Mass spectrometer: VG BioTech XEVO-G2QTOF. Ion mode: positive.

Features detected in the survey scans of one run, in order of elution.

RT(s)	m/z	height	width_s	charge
314	305.246	5.2e2	14	-
314	1117.332	4.6e2	8	-
314	457.292	2.2e2	7	-
314	551.290	1.4e2	11	-
314	125.096	1.3e2	7	-
315	305.250	5.2e2	18	-
315	135.117	2.9e2	12	-
315	225.149	2.0e2	9	-
315	355.101	1.9e2	12	-
315	720.152	1.5e2	8	-
315	169.122	1.5e2	17	-
317	1120.353	4.9e2	6	1
317	321.239	2.8e2	11	-
317	455.277	2.0e2	17	-
317	121.100	1.9e2	27	-
317	149.130	1.9e2	17	-
317	285.221	1.8e2	14	-
317	161.132	1.7e2	18	-
319	692.232	4.1e2	10	-
319	537.215	3.2e2	15	-
319	555.230	2.3e2	11	-
319	766.430	1.2e2	11	-
321	287.237	4.8e2	14	-
321	632.285	4.2e2	9	-
321	554.256	4.1e2	4	-
321	125.061	4.0e2	8	-
321	431.220	3.8e2	10	-
321	555.250	3.4e2	5	-
321	613.182	2.9e2	7	-
321	147.117	2.5e2	25	-
321	449.297	1.6e2	16	-
321	614.269	1.6e2	17	-
322	539.212	5.1e2	8	-
322	495.202	4.6e2	9	-
322	175.147	3.0e2	10	-
322	583.225	2.9e2	8	-
322	581.207	2.8e2	10	-
322	613.278	2.5e2	15	-
323	1135.334	3.2e2	11	-
323	299.195	1.9e2	20	-
323	467.222	1.3e2	12	-
323	225.156	1.2e2	10	-
325	691.223	2.7e2	20	-
325	423.290	2.0e2	19	-
325	642.194	1.4e2	15	-
325	207.140	1.3e2	12	-
328	481.188	4.5e2	10	-
328	127.038	3.4e2	23	-
328	209.154	2.6e2	14	-
328	275.203	1.2e2	16	-
330	1072.379	4.8e2	9	-
330	449.231	1.2e2	31	-
331	247.167	4.6e2	18	-
331	215.179	2.0e2	7	-
331	761.116	1.6e2	12	-
331	765.130	1.6e2	14	-
331	543.280	1.3e2	12	-
333	763.130	3.8e2	8	-
333	530.191	2.0e2	8	-
333	483.243	1.2e2	11	-
335	491.175	3.6e2	10	-
335	224.165	2.4e2	17	-
335	482.234	2.1e2	12	-
335	110.019	1.4e2	15	-
335	535.283	1.4e2	18	-
335	199.150	1.2e2	8	-
336	626.259	3.2e2	8	-
336	1294.829	2.8e2	4	-
337	1295.836	3.6e2	2	-
337	395.330	2.4e2	7	-
337	673.232	2.0e2	7	-
337	1295.474	2.4e2	3	-
337	277.217	1.7e2	34	-
337	583.233	1.6e2	8	-
337	481.212	1.3e2	3	-
338	1295.150	4.2e2	4	1
338	648.214	1.4e2	7	-
338	971.129	1.3e2	3	-
338	449.100	2.3e2	7	-
338	355.100	2.0e2	3	-
338	580.201	1.9e2	4	-
338	130.008	1.8e2	9	-
338	646.239	1.7e2	9	-
338	678.236	1.2e2	3	-
339	181.123	3.8e2	6	-
339	153.126	1.6e2	18	-
339	691.263	2.2e2	3	-
339	644.272	1.9e2	5	-
339	620.268	1.8e2	5	-
339	602.293	1.8e2	8	-
339	139.110	1.6e2	22	-
340	967.624	5.3e2	2	-
340	1289.165	4.8e2	4	3
340	644.252	2.4e2	12	-
341	158.962	4.9e2	9	-
341	158.001	4.0e2	5	-
341	1290.834	3.6e2	4	-
341	621.164	3.4e2	7	-
343	621.312	1.9e2	5	-
343	130.048	1.9e2	5	-
